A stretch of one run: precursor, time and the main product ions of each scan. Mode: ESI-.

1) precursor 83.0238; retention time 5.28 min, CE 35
(66.958 331) (83.024 999)

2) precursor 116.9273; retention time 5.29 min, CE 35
(73.028 11) (90.009 12) (99.925 198) (116.927 999)

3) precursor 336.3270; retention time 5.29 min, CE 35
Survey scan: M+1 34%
(56.076 18) (58.028 43) (61.987 41) (78.068 22) (220.789 58) (274.881 34) (336.327 999)

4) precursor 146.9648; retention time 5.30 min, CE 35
(61.987 999) (119.024 13) (146.965 10)

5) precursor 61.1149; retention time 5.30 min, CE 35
(60.992 999)

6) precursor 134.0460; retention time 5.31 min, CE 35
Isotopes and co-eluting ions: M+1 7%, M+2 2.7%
(65.013 6) (92.024 42) (107.035 200) (134.046 999)

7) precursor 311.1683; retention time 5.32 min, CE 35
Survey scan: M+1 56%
(61.987 27) (86.890 13) (90.964 12) (107.112 13) (119.860 12) (125.092 11) (146.965 15) (150.093 12) (167.106 10) (172.207 9) (183.011 171) (184.019 29) (186.035 12) (188.939 28) (216.010 12) (221.886 21) (221.898 21) (311.169 999)

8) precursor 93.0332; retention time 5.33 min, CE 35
(59.966 22) (65.013 24) (65.038 18) (65.997 10) (66.017 7) (73.010 35) (74.990 200) (75.961 24) (76.969 28) (76.986 5) (93.033 999)

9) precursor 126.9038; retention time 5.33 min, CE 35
(126.904 999)

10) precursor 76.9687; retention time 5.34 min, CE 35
(59.966 38) (59.984 22) (76.969 999)

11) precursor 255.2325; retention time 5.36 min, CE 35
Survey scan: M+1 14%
(255.233 999)

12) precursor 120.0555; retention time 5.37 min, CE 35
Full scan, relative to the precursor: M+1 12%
(61.987 166) (63.945 22) (65.013 37) (65.997 34) (79.029 46) (97.954 25) (103.919 53) (120.056 999)

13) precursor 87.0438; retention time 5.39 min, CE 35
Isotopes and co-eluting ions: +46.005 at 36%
(54.041 34) (66.897 41) (87.044 999)

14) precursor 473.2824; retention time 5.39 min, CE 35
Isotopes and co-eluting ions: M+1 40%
(51.065 6) (60.027 7) (61.987 14) (70.953 8) (78.958 9) (166.899 7) (176.111 8) (205.159 57) (271.281 9) (314.831 8) (343.190 8) (376.858 8) (428.033 9) (457.251 43) (473.282 999)

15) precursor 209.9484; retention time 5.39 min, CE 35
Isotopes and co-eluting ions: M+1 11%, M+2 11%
(61.987 999) (141.001 24) (156.012 25) (209.948 499)

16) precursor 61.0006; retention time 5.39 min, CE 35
(60.992 999)

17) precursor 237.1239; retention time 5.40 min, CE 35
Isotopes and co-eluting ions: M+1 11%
(61.987 19) (69.890 6) (72.934 8) (72.936 7) (100.867 8) (115.969 7) (150.128 9) (152.038 15) (164.965 7) (179.108 9) (193.124 10) (193.134 63) (204.991 6) (237.124 999)

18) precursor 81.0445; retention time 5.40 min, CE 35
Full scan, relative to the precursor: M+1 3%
(64.018 48) (65.013 193) (81.045 999)

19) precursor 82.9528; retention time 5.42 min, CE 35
(66.958 50) (82.953 999)

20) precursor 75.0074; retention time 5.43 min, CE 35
(53.496 50) (58.732 56) (59.966 662) (61.068 42) (63.662 54) (64.650 46) (66.339 50) (72.128 47) (72.234 60) (75.008 999)

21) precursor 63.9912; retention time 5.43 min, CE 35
(63.991 999)

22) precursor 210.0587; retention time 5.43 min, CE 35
(61.987 999) (141.001 25) (156.012 21) (210.059 28)

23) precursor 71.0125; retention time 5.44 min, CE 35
(53.002 31) (54.062 10) (61.299 10) (61.676 11) (64.346 12) (71.013 999)

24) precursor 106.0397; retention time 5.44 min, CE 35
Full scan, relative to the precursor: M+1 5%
(59.995 35) (64.018 115) (65.013 148) (79.029 6) (106.040 999)

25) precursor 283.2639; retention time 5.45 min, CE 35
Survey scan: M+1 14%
(283.264 999)

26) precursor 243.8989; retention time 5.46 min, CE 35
(61.987 999) (114.018 10) (129.102 11) (130.086 23) (151.912 25) (197.906 260) (226.119 13) (243.899 323)

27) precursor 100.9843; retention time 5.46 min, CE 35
(56.995 999) (58.029 436) (60.992 392) (72.993 346) (74.993 443) (84.950 356) (96.092 411) (97.004 289)

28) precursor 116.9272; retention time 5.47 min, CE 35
(73.028 23) (90.009 13) (99.925 187) (116.927 999)

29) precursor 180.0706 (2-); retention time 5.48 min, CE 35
(56.789 17) (61.987 113) (74.992 34) (79.956 25) (81.033 279) (82.037 21) (83.049 999) (84.052 44) (90.649 19) (93.990 17) (95.975 30) (103.919 110) (110.782 20) (121.513 19) (127.039 27) (130.694 20) (145.049 50) (150.730 17) (194.897 23) (206.875 19) (306.914 22) (306.933 19)

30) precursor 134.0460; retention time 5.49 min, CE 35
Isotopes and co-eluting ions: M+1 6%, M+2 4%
(65.013 8) (92.024 49) (107.035 208) (134.046 999)

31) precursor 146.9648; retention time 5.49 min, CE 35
(61.987 999)

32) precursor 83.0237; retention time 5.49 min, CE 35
(66.958 215) (83.024 999)

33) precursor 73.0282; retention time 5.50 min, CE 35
(55.590 10) (66.040 8) (73.028 999)

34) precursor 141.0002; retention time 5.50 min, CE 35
(61.987 119) (63.961 677) (74.993 999) (79.113 118) (95.933 116) (141.000 593)

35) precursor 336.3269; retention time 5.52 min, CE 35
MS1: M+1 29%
(58.029 37) (61.987 34) (173.958 17) (209.826 16) (217.274 18) (218.009 32) (218.022 42) (274.880 74) (317.891 20) (318.888 54) (336.327 999)

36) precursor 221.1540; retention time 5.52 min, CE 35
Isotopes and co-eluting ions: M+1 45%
(57.025 6) (61.987 36) (73.039 78) (95.879 8) (121.028 9) (137.853 7) (147.044 12) (159.886 17) (164.071 20) (176.876 7) (205.123 8) (207.139 14) (221.154 999)

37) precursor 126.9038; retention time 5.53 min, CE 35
(126.904 999)

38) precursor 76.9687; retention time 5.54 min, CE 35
(59.966 37) (59.984 26) (76.969 999)

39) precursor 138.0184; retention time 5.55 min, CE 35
(63.884 48) (94.980 61) (108.020 358) (121.913 54) (138.019 999)

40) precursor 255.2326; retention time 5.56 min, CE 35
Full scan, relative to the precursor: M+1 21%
(255.233 999)

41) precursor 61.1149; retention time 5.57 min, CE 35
(60.992 999)

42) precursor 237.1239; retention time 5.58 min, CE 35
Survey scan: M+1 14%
(57.915 7) (58.900 8) (61.987 12) (72.921 9) (72.986 7) (118.959 8) (150.128 10) (152.038 10) (193.134 72) (209.811 7) (237.124 999)

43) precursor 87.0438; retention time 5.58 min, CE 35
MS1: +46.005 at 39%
(58.936 32) (82.915 44) (87.044 999)

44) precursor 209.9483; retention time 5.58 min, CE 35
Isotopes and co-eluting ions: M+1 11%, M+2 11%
(61.987 999) (141.001 20) (156.012 15) (209.949 510)

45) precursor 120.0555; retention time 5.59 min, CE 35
(58.984 24) (61.987 182) (65.013 35) (79.029 37) (84.107 23) (85.874 20) (120.056 999)

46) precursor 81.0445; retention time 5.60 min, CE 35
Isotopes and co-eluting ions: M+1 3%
(64.018 56) (65.013 195) (69.954 5) (81.045 999)

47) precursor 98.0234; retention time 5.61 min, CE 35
(82.999 53) (95.895 50) (98.024 999)

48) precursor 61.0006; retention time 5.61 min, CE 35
(60.992 999)

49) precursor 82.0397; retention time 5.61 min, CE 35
(64.018 51) (64.935 35) (65.021 36) (65.997 89) (66.008 119) (72.030 30) (82.040 999)

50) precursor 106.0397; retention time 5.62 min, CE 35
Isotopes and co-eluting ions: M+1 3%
(59.995 50) (64.018 110) (65.013 152) (79.029 7) (106.040 999)

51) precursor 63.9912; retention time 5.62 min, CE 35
(63.991 999)

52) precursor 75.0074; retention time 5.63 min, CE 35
(51.314 43) (52.026 40) (53.874 40) (55.094 45) (55.481 39) (59.966 349) (63.685 43) (63.710 49) (66.530 42) (75.007 999)

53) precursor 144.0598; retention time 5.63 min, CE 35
(55.077 156) (65.013 207) (65.997 245) (67.043 153) (77.949 168) (99.925 999) (105.083 157)

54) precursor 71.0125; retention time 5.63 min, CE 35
(53.002 7) (57.029 6) (61.015 7) (61.890 6) (71.013 999)

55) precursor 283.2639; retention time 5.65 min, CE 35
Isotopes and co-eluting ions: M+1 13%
(283.264 999)

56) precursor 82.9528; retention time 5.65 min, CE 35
(66.958 58) (81.033 6) (82.953 999)

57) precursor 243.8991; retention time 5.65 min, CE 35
(61.987 999) (74.024 12) (96.008 12) (98.024 10) (113.034 12) (114.018 16) (119.923 12) (129.102 26) (130.086 30) (151.913 13) (197.906 281) (226.119 36) (243.899 289)

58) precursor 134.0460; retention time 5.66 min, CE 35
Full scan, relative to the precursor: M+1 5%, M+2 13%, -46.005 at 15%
(65.013 15) (92.024 43) (107.035 209) (134.046 999)

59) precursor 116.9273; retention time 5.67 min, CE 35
(58.905 5) (71.049 9) (73.028 17) (79.959 6) (90.008 18) (99.925 195) (108.942 6) (116.927 999)

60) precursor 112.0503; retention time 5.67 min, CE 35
(58.901 93) (68.995 111) (86.877 107) (112.050 999)

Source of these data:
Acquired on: Q Exactive
Preparation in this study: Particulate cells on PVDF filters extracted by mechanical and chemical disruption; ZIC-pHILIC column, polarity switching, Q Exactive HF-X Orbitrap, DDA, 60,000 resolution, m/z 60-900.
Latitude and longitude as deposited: 48.15 N, 123.01 W
Dose: 90 nM
Time: 48 hours
Treatment: 13C7,15N-labelled homarine
Setting: Puget Sound seawater, 8 m depth, summer
Material: marine particulate matter on filter
Method: HILIC negative mode DDA
Title: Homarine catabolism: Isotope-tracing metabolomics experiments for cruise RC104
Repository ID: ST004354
